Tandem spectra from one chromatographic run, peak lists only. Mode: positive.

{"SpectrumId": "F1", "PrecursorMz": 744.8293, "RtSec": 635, "productMz": [89.058, 99.079, 115.073, 117.088, 133.083, 157.118, 175.128, 233.167, 637.396, 741.144, 741.470, 741.809, 742.143, 742.484], "height": [34, 46, 37, 89, 44, 95, 70, 53, 35, 69, 97, 100, 37, 45]}

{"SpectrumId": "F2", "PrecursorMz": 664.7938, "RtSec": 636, "productMz": [117.088, 175.128, 389.243, 410.252, 439.267, 447.281, 449.260, 505.321, 563.364, 565.343, 621.403, 623.382, 662.748, 663.086], "height": [94, 62, 67, 49, 54, 100, 53, 77, 57, 50, 70, 51, 52, 51]}

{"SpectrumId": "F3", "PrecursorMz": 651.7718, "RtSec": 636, "productMz": [115.073, 117.087, 157.119, 175.129, 388.233, 389.240, 405.232, 446.275, 447.281, 505.322, 563.359, 621.401, 637.398, 648.752], "height": [55, 88, 49, 90, 53, 69, 68, 81, 83, 100, 70, 70, 49, 57]}

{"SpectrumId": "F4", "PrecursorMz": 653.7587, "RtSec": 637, "productMz": [117.087, 157.119, 175.128, 233.170, 389.238, 405.234, 446.272, 447.282, 463.275, 505.320, 563.364, 621.399, 637.398, 653.758], "height": [7, 3, 4, 3, 4, 3, 3, 6, 3, 5, 4, 3, 3, 100]}

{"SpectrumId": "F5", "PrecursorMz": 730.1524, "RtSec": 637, "productMz": [99.078, 117.087, 133.081, 157.118, 175.128, 177.110, 233.169, 405.231, 709.454, 726.465, 726.801, 727.133, 727.462, 727.797], "height": [45, 100, 42, 72, 65, 37, 32, 32, 33, 44, 78, 100, 69, 46]}

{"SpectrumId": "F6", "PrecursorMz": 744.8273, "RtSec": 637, "productMz": [87.043, 99.077, 115.073, 117.088, 157.118, 175.129, 389.243, 433.264, 505.311, 679.436, 741.135, 741.471, 741.804, 742.137], "height": [35, 39, 43, 92, 39, 70, 41, 53, 40, 35, 69, 100, 89, 51]}

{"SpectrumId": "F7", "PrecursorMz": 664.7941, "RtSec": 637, "productMz": [115.072, 117.087, 175.128, 389.242, 391.218, 409.255, 439.266, 447.281, 505.319, 563.361, 621.401, 623.383, 662.752, 663.089], "height": [53, 80, 100, 88, 46, 45, 48, 95, 79, 79, 65, 44, 81, 88]}

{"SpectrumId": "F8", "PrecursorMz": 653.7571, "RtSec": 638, "productMz": [117.088, 175.128, 389.240, 405.234, 417.253, 446.269, 447.280, 475.291, 505.319, 521.313, 563.363, 621.402, 637.393, 653.757], "height": [4, 3, 4, 4, 4, 4, 5, 3, 4, 4, 3, 4, 3, 100]}

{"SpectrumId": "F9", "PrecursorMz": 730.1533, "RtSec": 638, "productMz": [99.078, 115.072, 117.088, 133.081, 157.118, 175.128, 233.170, 447.277, 463.278, 563.355, 726.466, 726.798, 727.133, 727.461], "height": [44, 37, 100, 46, 61, 40, 33, 33, 33, 36, 74, 92, 72, 59]}

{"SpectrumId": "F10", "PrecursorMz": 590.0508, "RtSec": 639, "productMz": [117.086, 157.101, 310.302, 313.193, 389.241, 409.256, 438.278, 447.279, 467.292, 505.319, 563.364, 587.531, 588.536, 590.050], "height": [5, 2, 4, 3, 5, 4, 3, 7, 3, 5, 5, 61, 29, 100]}

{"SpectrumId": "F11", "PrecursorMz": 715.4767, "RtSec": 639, "productMz": [87.042, 99.078, 117.087, 133.081, 175.129, 233.168, 463.269, 521.313, 651.411, 695.436, 709.447, 712.124, 712.457, 712.790], "height": [21, 31, 56, 23, 47, 23, 23, 24, 23, 23, 22, 51, 100, 53]}

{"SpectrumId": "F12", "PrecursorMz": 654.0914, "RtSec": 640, "productMz": [117.088, 175.129, 347.195, 389.239, 417.254, 438.275, 447.279, 504.315, 505.318, 563.361, 579.353, 621.400, 637.399, 654.091], "height": [7, 6, 5, 7, 8, 6, 11, 6, 8, 7, 6, 6, 6, 100]}

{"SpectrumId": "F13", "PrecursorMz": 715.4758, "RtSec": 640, "productMz": [99.078, 115.071, 117.088, 133.082, 157.116, 175.128, 233.170, 405.233, 419.250, 679.443, 695.438, 712.121, 712.453, 712.795], "height": [63, 41, 100, 50, 41, 81, 40, 38, 41, 42, 40, 85, 92, 85]}

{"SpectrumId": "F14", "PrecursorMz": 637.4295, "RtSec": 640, "productMz": [117.088, 175.129, 233.168, 389.240, 419.250, 424.262, 447.282, 477.288, 505.319, 535.328, 563.363, 593.370, 621.406, 635.395], "height": [100, 70, 46, 59, 57, 45, 85, 44, 83, 44, 52, 56, 50, 42]}

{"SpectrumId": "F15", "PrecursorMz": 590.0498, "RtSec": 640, "productMz": [310.304, 331.199, 371.233, 380.234, 389.237, 409.256, 438.274, 447.279, 467.296, 505.323, 563.360, 587.532, 588.535, 590.050], "height": [3, 3, 3, 3, 6, 4, 3, 7, 4, 4, 7, 58, 29, 100]}

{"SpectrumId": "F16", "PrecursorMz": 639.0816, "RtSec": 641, "productMz": [117.089, 175.127, 380.236, 389.240, 419.249, 424.264, 447.281, 453.285, 477.292, 505.322, 535.328, 563.355, 621.403, 639.081], "height": [5, 3, 3, 5, 3, 3, 5, 3, 4, 3, 3, 4, 4, 100]}

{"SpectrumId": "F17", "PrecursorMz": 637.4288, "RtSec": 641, "productMz": [117.088, 175.129, 233.169, 361.209, 389.240, 395.245, 419.251, 447.280, 453.277, 505.322, 535.331, 563.358, 593.367, 621.399], "height": [100, 47, 49, 52, 71, 45, 54, 96, 40, 68, 47, 74, 54, 74]}

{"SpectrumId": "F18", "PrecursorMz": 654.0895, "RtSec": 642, "productMz": [117.088, 133.082, 380.235, 388.232, 389.239, 405.235, 417.258, 447.280, 475.288, 504.312, 505.319, 563.360, 621.404, 654.090], "height": [6, 4, 4, 4, 6, 5, 5, 8, 5, 5, 10, 5, 7, 100]}

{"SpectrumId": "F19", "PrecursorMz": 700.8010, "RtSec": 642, "productMz": [117.088, 133.081, 157.119, 233.170, 405.233, 419.251, 477.295, 579.353, 637.396, 695.433, 697.445, 697.780, 698.119, 698.448], "height": [70, 27, 28, 26, 28, 31, 35, 29, 29, 25, 55, 100, 70, 40]}

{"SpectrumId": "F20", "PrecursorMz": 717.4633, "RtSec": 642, "productMz": [99.077, 117.087, 133.081, 175.128, 389.240, 425.249, 447.282, 454.271, 505.322, 563.361, 621.398, 665.427, 679.440, 717.463], "height": [6, 10, 5, 6, 5, 4, 6, 4, 6, 6, 5, 4, 6, 100]}

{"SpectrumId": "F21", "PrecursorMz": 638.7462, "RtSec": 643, "productMz": [117.087, 175.128, 389.237, 395.237, 419.250, 447.278, 477.288, 505.318, 511.320, 535.333, 563.358, 593.368, 621.402, 638.745], "height": [6, 4, 5, 3, 7, 7, 3, 5, 3, 4, 4, 3, 5, 100]}

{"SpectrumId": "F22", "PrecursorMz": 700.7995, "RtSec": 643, "productMz": [99.077, 115.071, 117.088, 157.117, 175.128, 233.168, 477.293, 505.316, 563.359, 621.400, 697.445, 697.782, 698.112, 698.444], "height": [40, 39, 73, 37, 60, 38, 43, 46, 37, 37, 66, 100, 51, 36]}

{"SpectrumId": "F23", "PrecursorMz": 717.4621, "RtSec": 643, "productMz": [87.041, 117.088, 157.118, 175.127, 389.241, 447.280, 454.269, 467.295, 483.293, 505.321, 563.357, 621.398, 679.443, 717.462], "height": [5, 6, 5, 5, 6, 6, 5, 5, 5, 5, 5, 5, 5, 100]}

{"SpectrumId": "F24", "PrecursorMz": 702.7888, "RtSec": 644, "productMz": [87.042, 99.079, 117.087, 157.116, 175.128, 432.259, 447.278, 490.299, 505.318, 563.364, 607.381, 621.396, 665.424, 702.788], "height": [4, 4, 8, 4, 6, 4, 6, 5, 5, 4, 4, 4, 4, 100]}

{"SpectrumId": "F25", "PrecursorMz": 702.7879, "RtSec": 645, "productMz": [99.077, 117.087, 133.080, 151.080, 175.128, 389.239, 432.257, 447.279, 505.321, 519.317, 549.341, 621.399, 679.438, 702.786], "height": [4, 7, 4, 4, 5, 5, 5, 4, 4, 4, 4, 5, 5, 100]}

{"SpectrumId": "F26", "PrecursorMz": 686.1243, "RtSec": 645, "productMz": [99.078, 117.088, 175.127, 233.168, 419.246, 424.263, 482.299, 651.403, 682.669, 682.771, 682.927, 683.102, 683.442, 683.770], "height": [31, 61, 38, 28, 33, 28, 32, 30, 40, 73, 28, 100, 79, 38]}

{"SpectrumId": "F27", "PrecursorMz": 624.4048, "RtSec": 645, "productMz": [477.974, 539.990, 622.009, 624.405], "height": [4, 10, 100, 39]}

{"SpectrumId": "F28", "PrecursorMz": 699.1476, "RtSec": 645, "productMz": [115.071, 117.087, 157.116, 175.128, 377.201, 433.259, 447.279, 461.277, 505.317, 621.396, 679.437, 696.772, 697.106, 697.442], "height": [43, 100, 44, 78, 41, 38, 79, 57, 42, 46, 46, 65, 84, 71]}

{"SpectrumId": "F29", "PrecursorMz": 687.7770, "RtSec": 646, "productMz": [99.077, 115.072, 117.087, 157.118, 190.896, 233.169, 424.263, 447.278, 468.284, 505.317, 563.361, 621.399, 679.438, 687.775], "height": [3, 3, 7, 3, 4, 3, 3, 4, 3, 3, 3, 3, 3, 100]}

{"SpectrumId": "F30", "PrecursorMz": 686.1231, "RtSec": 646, "productMz": [99.077, 115.071, 117.087, 157.118, 175.128, 389.238, 447.275, 497.310, 505.319, 563.361, 621.402, 682.768, 683.103, 683.431], "height": [48, 52, 100, 43, 64, 48, 44, 43, 41, 46, 46, 63, 81, 54]}

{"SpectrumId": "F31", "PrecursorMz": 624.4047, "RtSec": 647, "productMz": [539.987, 622.008, 624.403], "height": [10, 100, 57]}

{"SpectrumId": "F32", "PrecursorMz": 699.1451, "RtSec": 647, "productMz": [117.087, 175.128, 233.167, 377.204, 389.237, 447.278, 461.277, 505.318, 563.359, 621.398, 679.434, 696.775, 697.106, 697.443], "height": [75, 67, 44, 42, 41, 75, 44, 61, 49, 41, 42, 66, 100, 64]}

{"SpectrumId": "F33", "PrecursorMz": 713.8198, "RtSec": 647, "productMz": [117.087, 175.126, 389.241, 421.229, 447.280, 505.318, 512.306, 563.359, 621.392, 679.438, 687.772, 711.442, 711.782, 712.124], "height": [66, 52, 59, 49, 60, 47, 46, 67, 48, 58, 51, 92, 100, 65]}

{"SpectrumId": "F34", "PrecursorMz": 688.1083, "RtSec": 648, "productMz": [99.077, 117.087, 175.128, 389.241, 391.220, 410.245, 433.262, 439.264, 447.275, 505.319, 621.395, 679.439, 681.414, 688.108], "height": [5, 7, 6, 6, 4, 4, 5, 4, 6, 5, 4, 4, 4, 100]}

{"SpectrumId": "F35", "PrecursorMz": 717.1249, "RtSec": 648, "productMz": [117.087, 175.127, 233.165, 389.241, 425.248, 447.279, 483.289, 505.317, 512.312, 541.328, 563.357, 621.394, 679.429, 717.124], "height": [9, 4, 4, 5, 5, 8, 5, 7, 4, 4, 7, 5, 4, 100]}

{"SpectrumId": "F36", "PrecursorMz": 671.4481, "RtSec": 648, "productMz": [117.087, 157.119, 175.128, 233.167, 389.237, 446.272, 447.275, 505.313, 563.354, 621.397, 668.088, 668.426, 668.762, 669.422], "height": [58, 39, 53, 38, 38, 39, 45, 41, 40, 40, 83, 100, 72, 39]}

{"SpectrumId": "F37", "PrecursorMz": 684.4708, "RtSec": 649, "productMz": [99.078, 117.087, 157.117, 175.128, 389.241, 391.217, 447.278, 505.316, 563.356, 621.399, 679.436, 681.417, 682.430, 682.766], "height": [47, 100, 60, 56, 54, 45, 58, 56, 63, 60, 48, 60, 62, 59]}

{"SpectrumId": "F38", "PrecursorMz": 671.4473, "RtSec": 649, "productMz": [117.087, 157.116, 175.128, 389.238, 433.258, 446.268, 447.278, 505.316, 563.356, 621.393, 665.420, 668.093, 668.430, 668.759], "height": [100, 38, 46, 39, 35, 36, 50, 42, 52, 35, 39, 50, 79, 49]}

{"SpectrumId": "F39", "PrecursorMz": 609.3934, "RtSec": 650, "productMz": [117.086, 175.128, 233.165, 351.211, 371.227, 380.233, 389.237, 409.256, 438.275, 447.280, 467.292, 505.318, 563.353, 609.393], "height": [5, 3, 2, 2, 3, 2, 7, 3, 3, 7, 4, 6, 4, 100]}

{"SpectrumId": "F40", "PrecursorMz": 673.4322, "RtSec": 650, "productMz": [117.088, 175.127, 388.227, 389.237, 405.231, 417.253, 438.272, 446.269, 447.275, 505.313, 563.357, 621.399, 637.392, 673.434], "height": [8, 5, 4, 4, 4, 6, 5, 6, 6, 4, 4, 5, 4, 100]}

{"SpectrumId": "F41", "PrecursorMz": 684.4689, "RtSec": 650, "productMz": [117.087, 175.126, 389.236, 439.264, 447.280, 468.286, 505.315, 563.354, 621.395, 679.434, 681.415, 682.095, 682.430, 682.764], "height": [82, 97, 80, 68, 86, 73, 92, 74, 69, 77, 64, 92, 100, 70]}

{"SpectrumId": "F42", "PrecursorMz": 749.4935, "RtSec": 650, "productMz": [99.077, 115.071, 117.087, 133.082, 157.118, 175.127, 177.105, 233.168, 449.256, 745.796, 746.138, 746.471, 746.811, 747.139], "height": [53, 37, 84, 32, 35, 33, 48, 30, 31, 32, 98, 100, 60, 34]}

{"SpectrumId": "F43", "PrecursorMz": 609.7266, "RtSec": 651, "productMz": [117.088, 175.128, 380.234, 389.237, 409.252, 409.755, 438.276, 447.275, 467.295, 496.312, 505.318, 525.330, 563.358, 609.727], "height": [5, 2, 4, 6, 5, 2, 3, 6, 3, 2, 6, 2, 6, 100]}

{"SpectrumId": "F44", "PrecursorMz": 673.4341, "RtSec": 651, "productMz": [117.087, 175.127, 389.238, 417.250, 446.268, 447.275, 475.287, 504.312, 505.319, 563.357, 579.353, 621.395, 637.394, 673.433], "height": [6, 5, 5, 4, 6, 8, 6, 5, 6, 6, 4, 4, 5, 100]}

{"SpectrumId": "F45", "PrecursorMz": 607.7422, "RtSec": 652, "productMz": [117.087, 157.099, 175.127, 313.188, 380.231, 389.238, 409.255, 409.750, 438.273, 447.276, 448.279, 467.298, 505.317, 563.357], "height": [51, 30, 29, 43, 32, 88, 52, 31, 46, 100, 30, 33, 98, 70]}

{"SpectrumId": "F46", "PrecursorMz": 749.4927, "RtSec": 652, "productMz": [99.077, 115.070, 117.087, 157.118, 175.127, 177.108, 233.165, 461.276, 745.805, 746.135, 746.466, 746.806, 747.139, 747.463], "height": [40, 44, 100, 62, 68, 35, 49, 36, 41, 85, 87, 62, 40, 36]}

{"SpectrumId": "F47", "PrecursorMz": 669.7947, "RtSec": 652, "productMz": [117.087, 175.127, 388.230, 389.239, 405.232, 417.251, 446.273, 447.276, 463.269, 505.316, 521.311, 563.354, 621.395, 637.391], "height": [100, 83, 87, 95, 60, 67, 73, 99, 57, 87, 64, 70, 80, 60]}

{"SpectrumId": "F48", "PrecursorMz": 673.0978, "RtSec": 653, "productMz": [117.087, 175.127, 389.236, 405.232, 417.247, 438.271, 446.269, 447.274, 463.269, 505.316, 563.353, 579.347, 621.398, 673.097], "height": [4, 3, 4, 3, 3, 3, 3, 5, 3, 4, 4, 3, 3, 100]}

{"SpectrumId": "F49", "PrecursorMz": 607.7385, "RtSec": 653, "productMz": [117.087, 175.126, 186.118, 313.188, 351.214, 380.230, 389.236, 409.251, 438.271, 447.274, 448.279, 467.295, 505.316, 563.356], "height": [66, 32, 33, 30, 33, 33, 68, 53, 40, 100, 42, 32, 80, 79]}

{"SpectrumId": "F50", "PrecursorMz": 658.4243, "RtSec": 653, "productMz": [117.087, 175.127, 395.238, 409.251, 424.259, 447.274, 453.278, 477.287, 511.317, 535.328, 563.357, 621.394, 651.404, 658.422], "height": [6, 4, 3, 3, 3, 5, 4, 4, 3, 3, 4, 4, 4, 100]}

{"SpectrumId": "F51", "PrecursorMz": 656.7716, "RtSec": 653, "productMz": [117.087, 175.126, 389.237, 419.247, 447.277, 453.277, 477.286, 505.316, 563.351, 621.395, 651.409, 653.416, 653.749, 654.082], "height": [100, 57, 52, 64, 94, 58, 55, 70, 58, 66, 64, 63, 68, 50]}

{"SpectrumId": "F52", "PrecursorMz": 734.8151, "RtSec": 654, "productMz": [99.075, 117.086, 157.118, 175.127, 233.166, 439.265, 468.284, 637.389, 651.404, 731.124, 731.464, 731.794, 732.137, 732.460], "height": [34, 65, 27, 43, 40, 31, 29, 30, 27, 28, 100, 90, 63, 38]}

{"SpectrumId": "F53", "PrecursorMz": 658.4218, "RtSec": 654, "productMz": [117.086, 175.126, 389.236, 419.247, 424.254, 447.274, 453.277, 477.285, 482.295, 505.315, 535.325, 563.354, 621.393, 658.422], "height": [4, 3, 4, 5, 3, 5, 3, 4, 3, 5, 3, 3, 4, 100]}

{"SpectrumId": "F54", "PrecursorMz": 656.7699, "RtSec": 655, "productMz": [117.087, 175.126, 361.205, 389.234, 419.242, 424.255, 447.274, 453.276, 477.284, 482.297, 505.317, 563.355, 621.392, 651.404], "height": [96, 55, 56, 62, 89, 65, 96, 55, 74, 48, 63, 76, 100, 72]}

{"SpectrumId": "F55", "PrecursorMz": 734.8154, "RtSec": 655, "productMz": [99.076, 117.085, 157.117, 175.128, 425.247, 468.278, 505.312, 549.341, 665.419, 679.430, 731.460, 731.792, 732.131, 732.463], "height": [37, 100, 63, 82, 36, 43, 36, 39, 36, 35, 97, 80, 63, 36]}

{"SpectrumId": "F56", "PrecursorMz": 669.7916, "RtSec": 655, "productMz": [117.086, 175.127, 389.237, 417.249, 438.275, 446.270, 447.275, 463.271, 475.288, 505.313, 563.352, 621.394, 637.386, 668.087], "height": [83, 67, 58, 55, 61, 71, 100, 50, 64, 90, 73, 73, 64, 67]}

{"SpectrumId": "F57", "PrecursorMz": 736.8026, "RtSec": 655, "productMz": [87.041, 99.077, 117.086, 157.117, 175.126, 389.234, 424.255, 446.270, 453.277, 483.286, 563.356, 679.432, 687.771, 736.802], "height": [5, 5, 6, 6, 6, 4, 4, 4, 4, 4, 5, 5, 5, 100]}

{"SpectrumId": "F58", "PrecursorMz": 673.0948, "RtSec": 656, "productMz": [117.086, 389.234, 405.229, 417.250, 438.268, 446.267, 447.275, 475.291, 504.308, 505.311, 563.355, 621.396, 637.390, 673.095], "height": [3, 3, 3, 3, 3, 3, 6, 3, 3, 4, 4, 4, 3, 100]}

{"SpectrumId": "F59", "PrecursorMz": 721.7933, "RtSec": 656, "productMz": [99.076, 117.086, 157.117, 175.125, 361.208, 405.230, 419.244, 446.265, 463.269, 477.288, 637.387, 673.095, 709.441, 721.791], "height": [3, 5, 3, 3, 3, 4, 3, 3, 3, 3, 3, 4, 3, 100]}

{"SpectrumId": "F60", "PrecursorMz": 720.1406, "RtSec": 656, "productMz": [87.041, 115.071, 117.086, 157.116, 175.125, 388.229, 405.230, 446.267, 475.288, 651.400, 716.785, 717.117, 717.457, 717.789], "height": [28, 24, 47, 28, 29, 23, 22, 27, 27, 23, 77, 100, 54, 31]}

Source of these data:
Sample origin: Rattus norvegicus
Acquired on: impact
Study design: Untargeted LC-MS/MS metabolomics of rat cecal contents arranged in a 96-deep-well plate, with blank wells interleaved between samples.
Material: cecal content
Method: C18 reversed-phase UHPLC, positive mode, Bruker maXis Impact
